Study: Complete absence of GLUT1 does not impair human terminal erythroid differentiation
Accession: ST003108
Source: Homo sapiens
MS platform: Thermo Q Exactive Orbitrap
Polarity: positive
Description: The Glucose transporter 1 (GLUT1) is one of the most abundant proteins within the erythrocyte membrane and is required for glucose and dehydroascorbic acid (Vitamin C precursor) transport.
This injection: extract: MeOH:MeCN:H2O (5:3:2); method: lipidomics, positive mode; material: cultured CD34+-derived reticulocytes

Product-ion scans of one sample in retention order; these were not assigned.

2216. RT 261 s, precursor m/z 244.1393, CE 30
> 161.066: 100%
> 119.019: 83%
> 142.035: 63%
> 179.076: 62%
> 137.029: 30%
> 101.009: 21%
> 160.046: 17%
> 92.106: 14%
> 92.101: 13%
> 101.950: 12%
> 226.180: 11%
> 179.957: 11%
> 124.025: 11%
> 156.101: 10%
> 123.080: 10%
> 160.987: 8%
> 232.159: 7%
> 74.093: 7%

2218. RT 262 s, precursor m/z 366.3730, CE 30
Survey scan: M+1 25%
> 366.371: 100%
> 284.295: 75%
> 345.430: 43%
> 151.453: 42%
> 74.098: 40%
> 51.419: 32%
> 88.278: 32%

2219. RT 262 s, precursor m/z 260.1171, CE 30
> 176.983: 100%
> 98.976: 88%
> 158.973: 56%
> 116.986: 47%
> 134.996: 21%
> 158.012: 20%
> 177.043: 18%
> 153.967: 17%
> 114.983: 16%
> 140.002: 12%
> 135.033: 11%
> 135.957: 10%
> 195.991: 8%
> 175.064: 8%
> 116.994: 7%
> 117.022: 6%
> 56.966: 5%
> 216.886: 5%

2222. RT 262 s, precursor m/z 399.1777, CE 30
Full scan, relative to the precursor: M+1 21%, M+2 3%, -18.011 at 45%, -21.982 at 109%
> 399.177: 100%
> 92.104: 12%
> 59.061: 11%
> 91.904: 10%
> 101.060: 10%
> 172.803: 9%
> 93.090: 9%
> 137.904: 8%

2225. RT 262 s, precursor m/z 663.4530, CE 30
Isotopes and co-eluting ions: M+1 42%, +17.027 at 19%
> 495.265: 100%
> 439.206: 32%
> 383.142: 21%
> 390.963: 20%
> 549.688: 20%
> 607.390: 20%
> 271.217: 18%
> 350.277: 17%
> 92.102: 15%

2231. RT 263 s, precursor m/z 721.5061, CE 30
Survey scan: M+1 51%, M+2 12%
> 59.061: 100%
> 454.352: 46%
> 180.175: 45%
> 573.138: 43%
> 532.213: 41%
> 92.100: 39%
> 175.154: 37%
> 104.042: 34%

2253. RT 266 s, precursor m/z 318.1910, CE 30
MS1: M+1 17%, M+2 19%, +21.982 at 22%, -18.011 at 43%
> 248.074: 100%
> 153.090: 81%
> 306.904: 79%
> 159.873: 77%

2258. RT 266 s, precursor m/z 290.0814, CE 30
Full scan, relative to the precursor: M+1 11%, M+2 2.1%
> 205.988: 100%
> 187.977: 24%
> 246.018: 16%
> 169.086: 8%
> 248.035: 8%
> 145.967: 5%
> 169.967: 4%

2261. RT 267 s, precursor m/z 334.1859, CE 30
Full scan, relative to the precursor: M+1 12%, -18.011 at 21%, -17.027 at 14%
> 143.371: 100%
> 74.397: 100%
> 299.618: 97%
> 317.313: 92%
> 81.987: 91%
> 81.503: 80%

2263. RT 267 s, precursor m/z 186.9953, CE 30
> 104.993: 100%
> 145.967: 67%
> 92.104: 40%
> 163.977: 38%
> 127.086: 28%
> 127.076: 27%
> 110.909: 22%
> 115.151: 19%

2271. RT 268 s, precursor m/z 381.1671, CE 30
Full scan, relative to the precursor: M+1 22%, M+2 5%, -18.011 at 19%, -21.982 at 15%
> 381.166: 100%
> 92.104: 35%
> 133.089: 28%
> 320.070: 25%
> 274.326: 23%
> 213.056: 22%
> 148.039: 22%
> 95.114: 21%
> 103.083: 21%

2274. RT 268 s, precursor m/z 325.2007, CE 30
> 284.294: 100%
> 85.596: 16%
> 100.459: 15%
> 111.823: 14%
> 148.920: 14%
> 66.229: 13%
> 51.252: 13%
> 51.379: 12%
> 51.397: 12%

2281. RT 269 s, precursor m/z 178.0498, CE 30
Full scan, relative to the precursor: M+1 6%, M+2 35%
> 153.967: 100%
> 115.913: 57%
> 92.104: 54%
> 118.122: 48%
> 154.935: 44%

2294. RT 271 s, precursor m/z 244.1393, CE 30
> 119.019: 100%
> 161.066: 87%
> 142.035: 65%
> 179.076: 49%
> 101.009: 27%
> 92.105: 24%
> 137.029: 22%
> 160.045: 19%
> 124.025: 11%
> 115.954: 11%
> 179.957: 10%
> 89.874: 9%
> 160.987: 8%
> 56.982: 7%

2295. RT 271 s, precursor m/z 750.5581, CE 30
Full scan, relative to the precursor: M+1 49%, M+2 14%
> 88.113: 100%
> 478.332: 24%
> 122.861: 23%
> 541.163: 23%
> 624.821: 22%
> 171.018: 21%
> 109.990: 20%
> 170.023: 19%
> 100.971: 18%

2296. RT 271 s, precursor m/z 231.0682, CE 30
> 121.228: 100%
> 171.065: 98%
> 202.508: 92%
> 116.715: 87%
> 118.779: 86%
> 54.793: 80%
> 55.840: 74%
> 53.835: 74%
> 77.144: 71%
> 61.237: 69%
> 58.274: 69%

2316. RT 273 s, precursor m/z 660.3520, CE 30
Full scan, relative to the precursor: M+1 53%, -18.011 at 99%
> 135.080: 100%
> 267.241: 36%
> 378.266: 34%
> 446.374: 33%
> 116.133: 31%
> 65.901: 26%
> 56.038: 26%

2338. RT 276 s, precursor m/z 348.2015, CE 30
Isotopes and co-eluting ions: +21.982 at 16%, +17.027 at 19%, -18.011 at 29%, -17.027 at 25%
> 169.085: 100%
> 92.104: 77%
> 249.056: 59%
> 236.180: 47%
> 109.065: 44%
> 139.082: 41%
> 172.167: 40%

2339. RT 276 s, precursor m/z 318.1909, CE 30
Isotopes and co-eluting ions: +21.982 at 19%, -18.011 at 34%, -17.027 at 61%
> 92.102: 100%
> 259.479: 54%
> 119.764: 53%
> 108.561: 49%
> 57.868: 45%
> 91.631: 43%
> 57.974: 41%
> 52.702: 38%

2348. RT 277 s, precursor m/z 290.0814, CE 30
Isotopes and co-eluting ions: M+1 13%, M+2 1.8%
> 205.988: 100%
> 187.977: 20%
> 246.019: 12%
> 248.034: 7%
> 169.086: 5%
> 163.977: 4%
> 145.967: 4%

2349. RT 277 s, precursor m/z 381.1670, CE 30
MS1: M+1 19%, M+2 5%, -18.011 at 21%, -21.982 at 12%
> 381.166: 100%
> 92.105: 53%
> 198.370: 51%
> 219.256: 43%
> 81.382: 40%

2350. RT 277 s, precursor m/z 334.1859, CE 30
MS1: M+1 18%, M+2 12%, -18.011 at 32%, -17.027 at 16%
> 251.766: 100%
> 68.164: 89%
> 68.387: 89%
> 72.493: 84%
> 58.313: 81%
> 110.333: 81%

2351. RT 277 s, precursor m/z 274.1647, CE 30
> 92.105: 100%
> 232.610: 86%
> 68.680: 76%
> 71.311: 68%
> 55.360: 61%
> 65.180: 59%

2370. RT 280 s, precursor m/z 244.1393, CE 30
> 161.066: 100%
> 119.019: 83%
> 179.076: 38%
> 142.035: 37%
> 101.009: 23%
> 137.029: 22%
> 160.045: 15%
> 92.102: 14%
> 101.950: 8%
> 179.957: 7%

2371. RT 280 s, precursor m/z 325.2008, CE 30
> 284.295: 100%
> 207.985: 15%
> 272.714: 14%
> 195.172: 14%

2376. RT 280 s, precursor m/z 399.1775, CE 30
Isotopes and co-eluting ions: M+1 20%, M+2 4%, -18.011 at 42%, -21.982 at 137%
> 399.177: 100%
> 92.103: 12%
> 288.361: 11%
> 209.982: 11%
> 380.327: 11%

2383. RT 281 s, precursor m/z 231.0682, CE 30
> 92.103: 100%
> 171.066: 59%
> 123.008: 54%
> 146.975: 54%
> 111.045: 52%
> 70.928: 41%

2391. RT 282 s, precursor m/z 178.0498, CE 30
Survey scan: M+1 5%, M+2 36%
> 92.105: 100%
> 92.100: 79%
> 134.902: 69%

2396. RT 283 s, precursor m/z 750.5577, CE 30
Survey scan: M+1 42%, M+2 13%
> 88.113: 100%
> 469.882: 22%
> 271.735: 21%
> 237.006: 21%
> 249.256: 21%
> 92.103: 21%
> 442.026: 19%

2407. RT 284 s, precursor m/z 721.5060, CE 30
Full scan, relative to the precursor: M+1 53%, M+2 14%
> 59.061: 100%
> 305.248: 43%
> 121.539: 40%
> 94.968: 38%
> 139.730: 38%
> 81.723: 35%
> 59.285: 34%
> 54.289: 33%
> 58.791: 31%
